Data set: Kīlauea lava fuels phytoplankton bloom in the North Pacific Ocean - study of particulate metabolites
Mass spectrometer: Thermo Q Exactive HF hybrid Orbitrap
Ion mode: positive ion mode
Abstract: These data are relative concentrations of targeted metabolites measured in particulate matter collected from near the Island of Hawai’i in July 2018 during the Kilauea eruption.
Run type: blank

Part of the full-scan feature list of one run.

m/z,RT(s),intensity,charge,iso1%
213.2830,334,3.9e4,-,-
214.9008,334,3.7e4,-,-
199.0536,334,3.6e4,-,-
188.5635,334,2.9e5,-,-
123.0459,334,1.0e5,-,-
214.1152,334,4.1e4,-,-
198.1854,334,3.8e4,-,-
111.0206,334,6.2e5,-,-
278.0272,334,2.9e5,-,-
293.9995,334,8.6e4,-,-
196.5498,334,6.6e4,-,-
101.0795,334,4.6e4,-,-
151.0754,334,3.5e4,-,-
228.2323,334,3.4e4,-,-
151.0052,334,3.2e4,-,-
102.0276,335,5.6e4,-,-
99.0140,335,4.5e4,-,-
298.0422,335,3.1e4,-,-
274.0897,335,6.2e4,2,38
227.2006,335,3.4e4,-,-
317.0912,335,3.3e4,-,-
111.5371,335,3.3e4,-,-
354.0332,336,3.7e4,-,-
173.9588,336,3.3e4,-,-
189.0597,336,9.5e4,-,-
327.2007,336,9.8e4,-,-
386.2387,336,7.8e4,2,25
190.0582,336,5.0e4,-,-
123.0459,337,1.2e5,-,-
216.0938,337,7.7e4,-,-
99.0141,337,4.6e4,-,-
156.9907,337,2.5e5,-,-
215.1278,337,4.8e4,-,-
185.1169,337,3.5e4,-,-
119.0856,337,3.3e4,-,-
339.1582,338,1.0e5,-,-
340.1647,338,5.0e4,-,-
172.9961,338,3.7e4,-,-
296.1412,338,3.7e4,-,-
156.9906,338,2.6e5,-,-
112.5199,338,3.3e4,-,-
99.0139,339,5.0e4,-,-
195.0504,339,3.5e4,-,-
401.2621,339,5.6e4,-,-
245.9155,340,3.2e4,-,-
190.9931,340,3.3e4,-,-
111.0206,340,6.0e5,-,-
111.5380,340,4.2e4,-,-
173.9593,340,3.5e4,-,-
216.0960,341,9.8e4,-,-
99.0140,341,4.1e4,-,-
258.1701,341,3.6e4,-,-
498.4017,342,7.3e4,-,-
470.3704,342,7.2e4,-,-
227.1754,342,5.7e4,-,-
475.3258,342,6.4e4,-,-
272.9975,342,4.4e4,-,-
185.1171,342,3.2e4,-,-
102.0419,343,5.4e4,-,-
132.0353,343,3.3e4,-,-
137.9876,343,1.6e5,-,-
156.9907,344,2.4e5,-,-
157.0860,344,5.6e4,-,-
99.0141,344,4.8e4,-,-
108.0232,344,3.4e4,-,-
408.2519,344,5.6e4,-,-
188.5634,345,2.5e5,-,-
111.0205,345,6.0e5,-,-
123.0458,346,9.1e4,-,-
102.0413,346,6.0e4,-,-
185.1171,346,3.3e4,-,-
99.0140,346,3.8e4,-,-
111.5375,346,3.8e4,-,-
286.9419,347,1.9e5,-,-
171.1016,347,4.5e4,-,-
111.5373,347,4.0e4,-,-
111.0206,348,5.7e5,-,-
245.1384,348,3.3e4,-,-
612.3075,348,3.2e4,-,-
156.9907,348,2.5e5,-,-
197.0202,348,4.0e4,-,-
613.3129,348,3.5e4,-,-
103.0344,348,3.4e4,-,-
188.5635,349,2.1e5,-,-
123.0459,349,1.1e5,-,-
222.5800,349,5.0e4,-,-
99.0141,349,4.5e4,-,-
144.0430,350,1.3e5,-,-
99.5127,350,3.3e4,-,-
218.2115,350,8.2e4,-,-
94.0456,350,3.0e5,-,-
99.9878,351,3.7e4,-,-
242.1751,351,4.7e4,-,-
197.0200,351,3.6e4,-,-
111.0206,353,6.2e5,-,-
213.1487,353,4.0e4,-,-
362.2538,353,3.3e4,-,-
156.9907,353,2.6e5,-,-
123.0459,353,1.2e5,-,-
168.9607,353,7.9e4,-,-
102.0273,353,5.4e4,-,-
99.0141,353,4.6e4,-,-
102.0417,354,6.0e4,-,-
185.1171,354,3.2e4,-,-
188.5635,355,1.9e5,-,-
245.1385,356,3.9e4,-,-
156.9907,357,2.3e5,-,-
111.5379,357,5.0e4,-,-
222.5795,357,5.3e4,-,-
197.0201,357,3.9e4,-,-
362.2538,358,6.8e4,-,-
157.9874,358,3.2e4,-,-
157.0860,358,4.5e4,-,-
99.0136,358,3.4e4,-,-
470.3706,359,7.2e4,-,-
475.3259,359,1.6e5,1,22
123.0459,359,1.2e5,-,-
227.1754,359,8.0e4,-,-
498.4018,359,6.9e4,-,-
111.0206,360,5.6e5,-,-
170.9804,360,3.2e4,-,-
172.9961,360,3.1e4,-,-
156.9907,360,2.5e5,-,-
111.5218,360,5.7e4,-,-
426.2966,360,3.9e4,-,-
262.1650,360,3.4e4,-,-
227.1279,360,3.2e4,-,-
99.0141,360,4.0e4,-,-
171.1016,360,3.9e4,-,-
220.1334,361,3.6e4,-,-
260.1495,362,3.3e4,-,-
111.0206,362,5.3e5,-,-
412.3173,362,8.3e4,1,30
102.0274,362,6.2e4,-,-
240.1595,363,4.5e4,-,-
258.1701,363,5.5e4,-,-
111.5220,363,4.8e4,-,-
188.5634,364,2.1e5,-,-
259.1541,364,5.4e4,-,-
111.0206,364,5.3e5,-,-
207.1241,364,1.7e5,1,10
264.1170,364,1.1e5,-,-
99.0139,364,3.8e4,-,-
222.5805,364,4.9e4,-,-
201.1462,365,7.8e4,-,-
111.5222,365,4.9e4,-,-
192.9764,365,3.2e4,-,-
197.0201,366,4.5e4,-,-
198.0173,366,3.6e4,-,-
412.2541,366,3.6e4,-,-
215.1278,367,5.4e4,-,-
156.9906,367,2.4e5,-,-
184.0030,367,1.3e5,-,-
188.5634,368,2.1e5,-,-
171.1016,368,3.7e4,-,-
149.0234,368,3.2e5,-,-
111.0206,368,5.9e5,-,-
101.9847,368,9.4e4,-,-
99.0140,368,3.8e4,-,-
102.0422,369,4.8e4,-,-
315.1581,369,3.9e4,-,-
193.1225,369,3.1e4,-,-
102.0265,369,5.7e4,-,-
195.1017,370,3.3e4,-,-
214.9860,370,3.3e4,-,-
112.0375,370,3.2e4,-,-
123.0459,371,1.4e5,-,-
102.0421,372,5.5e4,-,-
156.9907,372,2.5e5,-,-
185.1169,372,3.1e4,-,-
346.1751,373,4.9e4,-,-
214.9855,373,3.1e4,-,-
197.0201,373,4.0e4,-,-
211.1330,374,4.2e4,-,-
161.0057,374,3.9e4,-,-
173.9592,374,3.3e4,-,-
111.0206,375,5.9e5,-,-
188.5635,375,1.8e5,-,-
193.1224,375,3.5e4,-,-
149.0234,375,3.2e5,-,-
156.9907,375,2.6e5,-,-
171.0057,375,2.3e5,-,-
141.9835,375,8.3e4,-,-
99.0141,375,4.5e4,-,-
220.0789,375,3.2e4,-,-
218.1572,376,2.8e5,-,-
214.9851,376,3.4e4,-,-
426.2964,377,8.3e4,-,-
197.0200,377,3.4e4,-,-
102.0422,377,5.0e4,-,-
99.0141,378,3.8e4,-,-
456.2805,378,3.4e4,-,-
566.4283,378,3.2e5,1,28
111.0206,379,5.5e5,-,-
283.7176,379,1.1e5,2,25
185.1169,379,4.5e4,-,-
111.0206,380,6.1e5,-,-
178.0994,380,7.0e4,-,-
323.1281,380,4.7e4,-,-
361.1972,380,7.9e4,-,-
197.0201,380,3.8e4,-,-
359.1843,380,3.8e4,-,-
203.1279,380,3.4e4,-,-
360.1907,380,6.1e4,-,-
156.9907,381,2.5e5,-,-
201.1306,381,1.1e5,-,-
111.0208,381,5.1e5,-,-
343.1730,382,1.0e5,-,-
102.0265,382,5.2e4,-,-
222.5807,382,4.2e4,-,-
321.1909,382,3.9e4,-,-
197.0199,382,3.9e4,-,-
303.1802,382,3.3e4,-,-
338.2175,382,6.2e4,-,-
111.5222,382,5.9e4,-,-
171.1015,382,3.2e4,-,-
188.5635,383,1.8e5,-,-
261.2175,383,1.3e5,-,-
152.1435,383,9.6e4,-,-
90.5075,383,3.8e4,-,-
216.1596,383,6.1e5,1,12
170.1540,383,1.6e5,-,-
238.1415,383,8.2e4,-,-
274.9932,383,6.9e4,-,-
135.1170,383,6.1e4,-,-
153.1274,383,5.3e4,-,-
99.0141,383,3.7e4,-,-
296.1413,383,6.4e4,-,-
180.0219,383,3.2e4,-,-
112.5199,384,3.5e4,-,-
226.1802,384,4.3e4,-,-
123.0459,385,1.5e5,-,-
251.0374,386,4.5e4,-,-
102.0417,386,6.6e4,-,-
103.0344,386,4.1e4,-,-
156.9907,387,2.5e5,-,-
188.5635,387,2.1e5,-,-
278.1327,387,5.6e4,-,-
169.0088,388,7.3e4,-,-
111.5380,388,4.4e4,-,-
500.3068,388,4.1e4,-,-
214.9863,388,3.5e4,-,-
304.2483,388,3.7e4,-,-
201.1500,388,1.5e5,-,-
438.2965,388,3.2e4,-,-
111.0210,389,4.7e5,-,-
99.0139,389,3.7e4,-,-
119.0855,389,3.4e4,-,-
218.1572,389,3.0e5,-,-
126.5423,389,3.4e4,-,-
197.0197,390,3.6e4,-,-
274.0897,390,3.2e4,-,-
156.9907,390,2.4e5,-,-
123.0459,390,1.5e5,-,-
90.0088,390,3.5e4,-,-
222.5791,390,5.6e4,-,-
171.1380,391,4.7e4,-,-
440.3122,391,3.5e5,1,26
197.0201,391,4.6e4,-,-
202.1435,391,5.7e4,-,-
202.1802,393,9.8e4,-,-
111.5379,393,4.9e4,-,-
156.9907,394,2.3e5,-,-
111.0207,394,5.2e5,-,-
219.1605,394,3.9e4,-,-
190.9794,395,4.6e4,-,-
209.2013,395,4.4e4,-,-
382.2437,395,1.5e5,1,19
387.1991,395,8.7e4,-,-
240.1391,395,5.1e4,-,-
99.0138,395,3.9e4,-,-
365.2173,395,3.6e4,-,-
544.3333,395,3.4e4,-,-
188.5635,396,1.9e5,-,-
197.0201,396,5.3e4,-,-
214.9861,396,3.5e4,-,-
156.9907,396,2.4e5,-,-
141.9835,397,6.3e4,-,-
209.0768,397,8.9e4,-,-
222.5797,397,6.3e4,-,-
372.0634,397,4.1e4,-,-
340.0721,397,3.5e4,-,-
95.0497,398,6.4e5,-,-
111.0206,398,6.0e5,-,-
215.0895,398,1.4e5,-,-
216.0965,398,1.1e5,-,-
380.0953,398,8.4e4,-,-
274.0897,398,6.4e4,-,-
132.0353,398,3.1e4,-,-
149.0234,398,3.5e5,-,-
189.0597,398,1.2e5,-,-
171.1015,398,3.5e4,-,-
265.1232,399,6.3e4,-,-
181.1020,399,4.4e4,-,-
187.1264,399,4.0e4,-,-
90.0089,399,3.6e4,-,-
315.0956,399,3.6e4,-,-
188.5635,399,3.5e5,-,-
155.9873,399,5.4e4,-,-
107.0495,399,3.2e4,-,-
236.0716,399,3.2e4,-,-
169.0088,400,6.3e4,-,-
102.0421,400,5.8e4,-,-
214.0641,400,4.0e4,-,-
156.9907,400,2.4e5,-,-
123.0459,400,1.6e5,-,-
102.0917,401,9.2e4,-,-
157.0860,401,4.7e4,-,-
173.1649,401,3.9e4,-,-
111.0206,401,6.2e5,-,-
200.1645,402,1.7e5,-,-
343.2117,402,1.2e5,1,28
99.0140,402,4.1e4,-,-
679.5122,402,8.0e4,1,42
141.9835,402,6.5e4,-,-
197.0200,402,4.7e4,-,-
214.1801,402,3.2e4,-,-
340.2596,403,1.0e5,2,43
99.0140,403,4.2e4,-,-
228.2323,403,3.9e4,-,-
125.0455,403,3.5e4,-,-
156.9907,403,2.5e5,-,-
199.0537,403,3.5e4,-,-
373.2223,403,9.1e4,-,-
205.0860,403,3.6e4,-,-
155.0703,404,3.5e4,-,-
260.1857,404,3.6e4,-,-
111.0230,404,3.4e4,-,-
188.5634,404,2.9e5,-,-
111.5380,404,5.6e4,-,-
171.1014,405,3.4e4,-,-
156.9906,405,2.5e5,-,-
197.0201,405,4.4e4,-,-
426.2699,406,2.6e5,1,20
188.5634,406,2.6e5,-,-
98.9952,406,9.1e4,-,-
260.1494,406,4.3e4,-,-
431.2254,406,4.1e4,-,-
99.0141,406,3.9e4,-,-
317.0912,406,3.6e4,-,-
111.0206,407,6.1e5,-,-
171.1014,407,3.6e4,-,-
102.0420,407,6.2e4,-,-
338.0907,407,3.4e4,-,-
214.9861,408,4.1e4,-,-
424.3171,408,3.9e4,-,-
183.1393,408,3.1e4,-,-
157.0858,408,4.3e4,-,-
149.0234,409,3.2e5,-,-
111.0204,409,5.6e5,-,-
169.0088,409,7.5e4,-,-
171.1014,409,3.4e4,-,-
209.0768,410,8.3e4,-,-
243.1593,410,5.4e4,-,-
288.2170,410,4.4e4,-,-
97.0401,410,3.4e4,-,-
169.0860,410,1.1e5,-,-
94.5472,410,6.3e4,-,-
260.1857,410,3.4e4,-,-
111.0206,411,5.8e5,-,-
149.0234,411,3.1e5,-,-
187.0966,411,4.2e4,-,-
373.1278,411,3.7e4,-,-
307.1177,411,1.7e5,1,17
183.9450,411,4.2e4,-,-
144.9948,411,3.3e4,-,-
188.5634,412,2.3e5,-,-
149.0234,412,3.3e5,-,-
155.9907,412,1.5e5,-,-
102.0415,412,7.8e4,-,-
140.9513,413,4.3e4,-,-
169.0171,413,4.9e4,-,-
157.0859,413,3.5e4,-,-
111.0234,413,3.2e4,-,-
99.0140,414,4.7e4,-,-
470.2964,414,2.5e5,1,28
135.0962,414,5.1e4,-,-
197.0202,414,5.0e4,-,-
99.9878,414,3.4e4,-,-
188.5634,415,2.2e5,-,-
134.0902,415,1.2e5,-,-
302.1852,415,3.8e4,-,-
133.0841,415,1.3e5,-,-
298.1569,415,8.5e4,-,-
300.1726,415,3.8e4,-,-
111.0206,415,5.5e5,-,-
301.1790,415,6.1e4,-,-
101.7686,416,3.6e4,-,-
197.0201,416,4.8e4,-,-
173.9595,416,3.6e4,-,-
188.5635,416,2.1e5,-,-
123.0459,416,1.6e5,-,-
101.9800,416,3.5e4,-,-
156.9907,417,2.4e5,-,-
157.0859,417,3.6e4,-,-
171.1015,417,3.2e4,-,-
111.0206,417,5.9e5,-,-
163.0754,417,1.3e5,-,-
261.1098,418,8.2e4,-,-
612.3080,418,3.9e4,-,-
